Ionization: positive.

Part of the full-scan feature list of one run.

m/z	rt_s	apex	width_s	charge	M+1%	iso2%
100.953	755	9.1e0	4	-	-	-
263.236	755	8.1e0	3	-	-	-
141.002	756	3.9e1	7	-	-	-
113.013	756	2.4e1	4	-	-	-
178.995	756	1.5e1	5	-	-	-
110.964	756	4.1e0	4	-	-	-
102.514	757	5.1e0	3	-	-	-
148.977	757	4.1e0	4	-	-	-
517.372	758	5.3e1	16	-	-	-
111.522	758	4.9e1	27	-	-	-
108.963	758	1.7e1	4	-	-	-
124.961	758	1.2e1	4	-	-	-
149.964	758	9.1e0	5	-	-	-
110.517	758	7.1e0	9	-	-	-
300.888	758	6.1e0	5	-	-	-
130.969	759	2.2e1	6	-	-	-
153.961	759	1.1e1	3	-	-	-
165.984	759	3.5e1	5	-	-	-
112.519	759	2.7e1	6	-	-	-
127.963	759	4.1e0	6	-	-	-
137.963	760	2.0e1	3	-	-	-
474.333	760	1.8e1	3	-	-	-
287.922	760	5.1e0	3	-	-	-
115.966	760	3.7e1	17	-	-	-
109.511	760	6.1e0	7	-	-	-
140.996	761	4.8e1	5	-	-	-
146.988	761	7.1e0	5	-	-	-
101.958	761	5.1e0	8	-	-	-
165.989	761	4.1e1	8	-	-	-
407.334	761	2.6e1	4	-	-	-
588.428	761	8.7e0	5	-	-	-
424.379	762	2.4e1	4	-	-	-
110.972	762	7.5e0	5	-	-	-
102.091	762	7.1e0	5	-	-	-
563.206	762	5.1e0	4	-	-	-
468.398	762	5.1e1	6	-	-	-
111.519	762	4.0e1	3	-	-	-
130.966	762	2.0e1	4	-	-	-
142.998	762	1.6e1	4	-	-	-
557.465	762	6.1e0	3	-	-	-
112.960	763	1.3e1	2	-	-	-
439.240	763	6.4e0	4	-	-	-
468.385	763	5.4e1	6	-	-	-
112.522	763	3.2e1	11	-	-	-
126.976	764	1.4e1	6	-	-	-
144.976	764	1.3e1	5	-	-	-
114.972	764	7.5e0	6	-	-	-
113.514	764	4.1e0	4	-	-	-
473.345	764	9.0e1	9	-	-	-
109.022	764	6.1e0	4	-	-	-
101.072	765	2.2e1	4	-	-	-
124.964	765	1.2e1	4	-	-	-
522.316	765	1.0e1	5	-	-	-
242.895	765	8.5e0	3	-	-	-
364.312	765	8.5e0	4	-	-	-
188.984	765	5.1e0	4	-	-	-
272.868	766	7.1e0	3	-	-	-
127.970	766	6.1e0	5	-	-	-
111.518	766	4.6e1	3	-	-	-
183.970	766	1.8e1	3	-	-	-
108.962	766	1.6e1	8	-	-	-
102.502	766	5.1e0	6	-	-	-
139.993	767	8.8e1	5	-	-	-
158.966	767	6.4e1	12	-	-	-
184.989	767	7.0e1	23	-	-	-
241.887	767	3.2e1	6	-	-	-
112.516	767	2.9e1	6	-	-	-
100.010	767	1.6e1	6	-	-	-
114.072	767	1.0e1	6	-	-	-
111.850	767	3.0e0	4	-	-	-
158.969	768	5.9e1	9	-	-	-
261.219	768	8.1e0	7	-	-	-
110.019	768	5.5e1	66	-	-	-
155.983	768	8.7e0	4	-	-	-
139.989	769	8.7e1	9	-	-	-
407.337	769	4.3e1	5	-	-	-
115.965	769	3.2e1	6	-	-	-
101.503	769	1.0e1	6	-	-	-
159.984	769	1.0e1	3	-	-	-
108.020	769	1.1e1	4	-	-	-
110.522	769	7.6e0	2	-	-	-
249.914	769	7.3e0	4	-	-	-
171.151	769	7.1e0	5	-	-	-
207.028	769	5.1e0	5	-	-	-
156.959	770	7.7e0	4	-	-	-
145.957	771	2.7e1	8	-	-	-
363.312	772	3.8e1	8	-	-	-
169.995	772	1.0e1	3	-	-	-
119.959	772	4.1e0	6	-	-	-
110.522	773	1.2e1	2	-	-	-
111.585	773	3.0e0	6	-	-	-
117.962	774	1.5e1	4	-	-	-
385.299	774	9.2e1	14	-	-	-
474.382	774	1.7e1	4	-	-	-
115.968	775	3.9e1	7	-	-	-
101.008	775	1.0e1	5	-	-	-
354.923	775	5.1e0	3	-	-	-
112.965	775	7.1e0	5	-	-	-
112.522	776	3.2e1	4	-	-	-
180.007	776	6.1e0	4	-	-	-
184.988	777	8.5e1	8	-	-	-
143.966	777	5.9e1	10	-	-	-
141.001	777	4.6e1	6	-	-	-
145.952	777	1.6e1	8	-	-	-
149.991	778	2.0e1	5	-	-	-
144.988	778	1.6e1	4	-	-	-
100.956	778	1.0e1	5	-	-	-
149.946	778	9.8e0	5	-	-	-
600.498	778	3.0e0	4	-	-	-
223.993	778	5.9e1	11	-	-	-
142.995	778	2.0e1	4	-	-	-
100.012	778	1.9e1	5	-	-	-
101.509	778	1.2e1	7	-	-	-
109.520	778	5.1e0	5	-	-	-
341.266	779	5.5e1	7	-	-	-
101.070	779	2.4e1	8	-	-	-
196.002	779	1.7e1	3	-	-	-
742.454	779	1.4e1	5	-	-	-
158.965	779	5.4e1	4	-	-	-
295.871	779	5.1e0	5	-	-	-
137.954	780	1.2e1	5	-	-	-
109.520	780	5.1e0	5	-	-	-
184.994	780	7.7e1	6	-	-	-
510.350	780	2.8e1	6	-	-	-
108.026	780	7.7e0	4	-	-	-
114.016	780	7.0e0	4	-	-	-
137.973	781	2.6e1	4	-	-	-
619.432	781	1.2e1	4	-	-	-
155.967	781	1.1e1	8	-	-	-
141.969	782	8.4e1	6	-	-	-
138.975	782	1.4e1	3	-	-	-
108.963	782	1.3e1	9	-	-	-
114.970	782	9.4e0	4	-	-	-
895.512	782	4.4e1	6	-	-	-
158.970	783	4.7e1	4	-	-	-
747.445	783	2.0e1	8	-	-	-
166.949	783	4.2e0	3	-	-	-
101.961	783	4.1e0	7	-	-	-
100.509	783	6.9e1	43	-	-	-
622.633	783	7.1e0	4	-	-	-
145.955	784	2.8e1	3	-	-	-
195.999	784	2.2e1	5	-	-	-
531.402	784	6.1e1	10	-	-	-
112.518	784	3.0e1	5	-	-	-
890.550	784	2.5e1	5	-	-	-
659.355	784	1.9e1	3	-	-	-
895.501	785	5.3e1	4	-	-	-
110.020	785	4.8e1	20	-	-	-
141.993	785	4.2e1	6	-	-	-
115.966	785	3.8e1	10	-	-	-
341.265	785	5.2e1	3	-	-	-
125.968	785	2.3e1	6	-	-	-
178.988	785	2.0e1	5	-	-	-
180.001	785	7.1e0	4	-	-	-
243.888	786	3.0e1	8	-	-	-
143.965	786	7.6e1	4	-	-	-
158.962	786	4.6e1	8	-	-	-
110.962	786	1.0e1	5	-	-	-
165.994	787	3.4e1	3	-	-	-
502.396	787	1.7e1	6	-	-	-
149.988	787	1.2e1	5	-	-	-
223.995	788	6.0e1	14	-	-	-
101.502	788	1.0e1	3	-	-	-
141.001	788	4.3e1	10	-	-	-
113.964	788	4.2e1	8	-	-	-
137.968	789	2.7e1	8	-	-	-
100.956	789	7.1e0	4	-	-	-
575.417	789	3.1e1	4	-	-	-
130.969	789	1.3e1	4	-	-	-
341.275	790	4.6e1	5	-	-	-
639.402	790	8.1e0	5	-	-	-
154.974	790	5.3e1	5	-	-	-
165.987	790	3.7e1	4	-	-	-
183.972	790	1.8e1	3	-	-	-
143.964	791	5.9e1	3	-	-	-
526.430	791	3.4e1	5	-	-	-
419.282	791	2.5e1	4	-	-	-
101.069	791	2.1e1	6	-	-	-
619.449	791	1.3e1	4	-	-	-
110.524	791	6.1e0	6	-	-	-
178.975	793	1.0e1	3	-	-	-
128.957	793	2.3e1	8	-	-	-
101.507	793	1.0e1	8	-	-	-
184.989	794	7.9e1	7	-	-	-
115.964	794	3.6e1	7	-	-	-
108.960	795	1.6e1	10	-	-	-
313.891	795	1.2e1	6	-	-	-
109.519	795	8.1e0	3	-	-	-
549.500	795	4.1e0	3	-	-	-
297.248	795	1.3e1	4	-	-	-
375.265	796	1.5e1	5	-	-	-
297.233	796	1.4e1	6	-	-	-
158.968	796	5.2e1	6	-	-	-
113.968	796	3.7e1	5	-	-	-
114.013	796	8.1e0	5	-	-	-
487.352	797	4.5e1	5	-	-	-
195.998	797	2.3e1	4	-	-	-
566.223	797	7.1e0	4	-	-	-
182.971	798	9.5e1	23	-	-	-
509.291	798	7.5e1	4	-	-	-
143.965	798	6.7e1	18	-	-	-
163.989	798	9.7e0	3	-	-	-
128.954	798	1.6e1	5	-	-	-
117.958	798	1.4e1	3	-	-	-
145.957	799	3.5e1	5	-	-	-
223.994	800	5.2e1	4	-	-	-
313.897	800	1.7e1	4	-	-	-
101.007	800	1.1e1	6	-	-	-
101.073	800	2.0e1	4	-	-	-
130.970	800	1.3e1	6	-	-	-
165.990	801	3.4e1	10	-	-	-
142.991	801	2.7e1	3	-	-	-
114.021	801	1.4e1	4	-	-	-
100.954	801	9.1e0	6	-	-	-
485.129	801	5.1e0	5	-	-	-
141.972	802	9.3e1	3	-	-	-
487.365	802	5.9e1	7	-	-	-
284.941	802	1.1e1	4	-	-	-
509.285	803	6.5e1	7	-	-	-
482.405	803	2.8e1	7	-	-	-
117.965	803	1.4e1	7	-	-	-
115.968	803	3.4e1	5	-	-	-
532.273	804	2.0e1	5	-	-	-
137.982	804	1.6e1	4	-	-	-
338.285	804	8.8e1	3	-	-	-
223.995	804	6.7e1	4	-	-	-
158.964	804	3.9e1	7	-	-	-
110.949	805	6.1e0	4	-	-	-
113.020	805	3.6e1	6	-	-	-
112.518	806	3.3e1	10	-	-	-
101.071	806	2.6e1	10	-	-	-
128.955	806	2.1e1	2	-	-	-
153.978	806	1.1e1	5	-	-	-
429.325	806	6.6e0	3	-	-	-
139.994	806	1.0e2	6	-	-	-
159.971	806	9.1e0	8	-	-	-
602.608	806	7.1e0	4	-	-	-
184.992	807	8.1e1	10	-	-	-
117.956	807	1.5e1	5	-	-	-
474.271	807	9.8e0	5	-	-	-
155.972	807	1.3e1	4	-	-	-
101.962	807	6.1e0	5	-	-	-
165.988	808	3.9e1	5	-	-	-
241.892	809	3.1e1	12	-	-	-
443.338	809	4.8e1	6	-	-	-
473.264	809	2.9e1	3	-	-	-
633.408	809	5.2e0	5	-	-	-
139.992	810	1.1e2	55	-	-	-
142.995	810	2.2e1	4	-	-	-
438.386	810	2.2e1	7	-	-	-
604.187	810	1.9e1	5	-	-	-
110.520	811	6.1e0	5	-	-	-
141.000	811	4.5e1	5	-	-	-
263.239	811	4.0e1	3	-	-	-
101.508	811	1.4e1	6	-	-	-
108.959	811	1.1e1	4	-	-	-
339.294	812	2.4e1	5	-	-	-
114.071	812	7.1e0	5	-	-	-
492.439	813	6.1e0	4	-	-	-
457.235	813	8.2e1	6	-	-	-
491.161	813	4.6e1	10	-	-	-
606.629	813	1.0e1	4	-	-	-
636.611	813	6.1e0	5	-	-	-
125.966	814	1.6e1	4	-	-	-
112.518	814	3.8e1	14	-	-	-
108.017	814	8.1e0	4	-	-	-
143.004	815	1.1e1	5	-	-	-
182.970	815	1.1e2	5	-	-	-
417.240	815	8.7e1	5	-	-	-
418.224	816	1.8e1	4	-	-	-
100.011	816	1.7e1	6	-	-	-
457.241	816	8.2e1	4	-	-	-
435.251	816	5.7e1	6	-	-	-
128.952	816	1.4e1	5	-	-	-
101.506	816	1.3e1	4	-	-	-
531.395	816	1.1e1	4	-	-	-
638.668	817	7.2e0	2	-	-	-
354.953	817	5.1e0	3	-	-	-
243.891	817	3.5e1	3	-	-	-
158.971	817	3.4e1	3	-	-	-
102.091	817	8.8e0	4	-	-	-
101.010	818	1.2e1	6	-	-	-
229.137	818	7.2e0	5	-	-	-
263.241	818	3.8e1	9	-	-	-
184.990	819	8.7e1	9	-	-	-
338.282	819	6.4e1	4	-	-	-
566.545	819	1.3e1	5	-	-	-
491.177	820	6.1e1	5	-	-	-
183.964	820	2.1e1	5	-	-	-
616.609	820	8.1e0	4	-	-	-
417.247	820	1.0e2	3	-	-	-
100.508	820	8.1e1	47	-	-	-
457.233	820	7.6e1	4	-	-	-
140.994	820	4.9e1	4	-	-	-
707.510	820	6.1e0	4	-	-	-
141.971	821	7.2e1	6	-	-	-
113.964	822	2.8e1	4	-	-	-
100.011	822	1.9e1	6	-	-	-
608.264	822	1.6e1	2	-	-	-
128.953	822	1.3e1	3	-	-	-
156.992	822	9.1e0	5	-	-	-
100.957	822	9.0e0	10	-	-	-
336.330	823	6.3e1	8	-	-	-
435.242	823	4.5e1	3	-	-	-
108.029	823	7.8e0	3	-	-	-
188.981	823	6.1e0	4	-	-	-
182.968	823	9.8e1	10	-	-	-
140.957	824	2.2e1	16	-	-	-
115.963	824	3.1e1	6	-	-	-
126.969	824	1.1e1	4	-	-	-
355.305	824	9.1e0	3	-	-	-
457.238	825	7.6e1	6	-	-	-
143.962	825	7.0e1	13	-	-	-
154.970	825	4.0e1	3	-	-	-
178.993	825	2.5e1	4	-	-	-
101.070	825	3.0e1	13	-	-	-
417.239	826	5.5e1	3	-	-	-
142.993	826	2.7e1	5	-	-	-
493.149	826	1.5e1	5	-	-	-
152.979	826	5.1e0	4	-	-	-
113.017	827	3.4e1	6	-	-	-
633.408	827	1.3e1	4	-	-	-
142.988	827	2.7e1	8	-	-	-
112.519	828	3.4e1	4	-	-	-
158.967	828	3.0e1	6	-	-	-
562.514	828	1.3e1	3	-	-	-
167.991	828	9.1e0	4	-	-	-
241.911	829	1.8e1	5	-	-	-
512.404	829	1.6e1	3	-	-	-
182.966	829	9.9e1	37	-	-	-
113.966	829	3.7e1	4	-	-	-
245.887	829	1.6e1	6	-	-	-
101.064	829	1.4e1	5	-	-	-
140.951	829	1.4e1	3	-	-	-
590.533	829	9.1e0	3	-	-	-
128.958	830	1.6e1	5	-	-	-
101.002	830	8.5e0	5	-	-	-
715.173	830	5.1e0	5	-	-	-
112.515	830	2.8e1	7	-	-	-
111.977	830	1.2e1	4	-	-	-
571.202	830	1.0e1	5	-	-	-
184.991	831	9.0e1	9	-	-	-
385.293	831	4.3e1	6	-	-	-
139.993	831	1.0e2	5	-	-	-
110.018	831	3.5e1	2	-	-	-
137.968	831	2.3e1	10	-	-	-
141.982	832	6.5e1	4	-	-	-
490.429	832	1.2e1	3	-	-	-
117.958	832	1.1e1	7	-	-	-
114.009	832	9.1e0	4	-	-	-
161.971	832	6.1e0	3	-	-	-
213.887	832	5.1e0	7	-	-	-
101.012	832	1.1e1	4	-	-	-
114.078	832	1.0e1	3	-	-	-
144.988	833	2.2e1	6	-	-	-
113.021	833	4.2e1	5	-	-	-
138.975	833	2.3e1	7	-	-	-
101.510	833	1.5e1	10	-	-	-
568.597	833	1.5e1	4	-	-	-
462.398	833	1.5e1	3	-	-	-
592.601	833	1.4e1	4	-	-	-
115.964	834	3.6e1	7	-	-	-
478.438	834	1.4e1	3	-	-	-
256.909	834	1.2e1	5	-	-	-
663.431	834	1.0e1	5	-	-	-
147.955	834	8.1e0	3	-	-	-
101.067	834	1.9e1	5	-	-	-
274.900	834	1.2e1	5	-	-	-
112.518	835	4.3e1	21	-	-	-
492.159	835	9.1e0	3	-	-	-
142.991	835	2.1e1	3	-	-	-
386.339	835	8.1e0	3	-	-	-
111.521	836	6.5e1	23	-	-	-
488.138	836	6.1e0	4	-	-	-
184.992	837	9.2e1	7	-	-	-
454.406	837	1.6e1	3	-	-	-
562.561	837	1.5e1	5	-	-	-
530.447	837	1.2e1	5	-	-	-
545.409	837	1.1e1	3	-	-	-
185.988	837	9.1e0	5	-	-	-
480.449	837	1.7e1	6	-	-	-
108.019	837	1.1e1	6	-	-	-
623.604	837	9.1e0	5	-	-	-
338.274	838	2.6e1	4	-	-	-
258.904	838	9.1e0	4	-	-	-
458.231	838	1.0e1	4	-	-	-
186.983	839	3.7e1	7	-	-	-
313.910	839	2.1e1	6	-	-	-
101.503	839	8.1e0	3	-	-	-
580.586	839	1.7e1	8	-	-	-
489.167	839	1.2e1	4	-	-	-
140.998	840	5.6e1	11	-	-	-
491.163	840	2.9e1	4	-	-	-
117.966	840	1.4e1	12	-	-	-
155.969	840	8.1e0	4	-	-	-
287.918	840	7.1e0	4	-	-	-
101.071	840	2.6e1	10	-	-	-
607.197	840	1.2e1	6	-	-	-
143.962	841	8.0e1	14	-	-	-
564.543	841	2.4e1	9	-	-	-
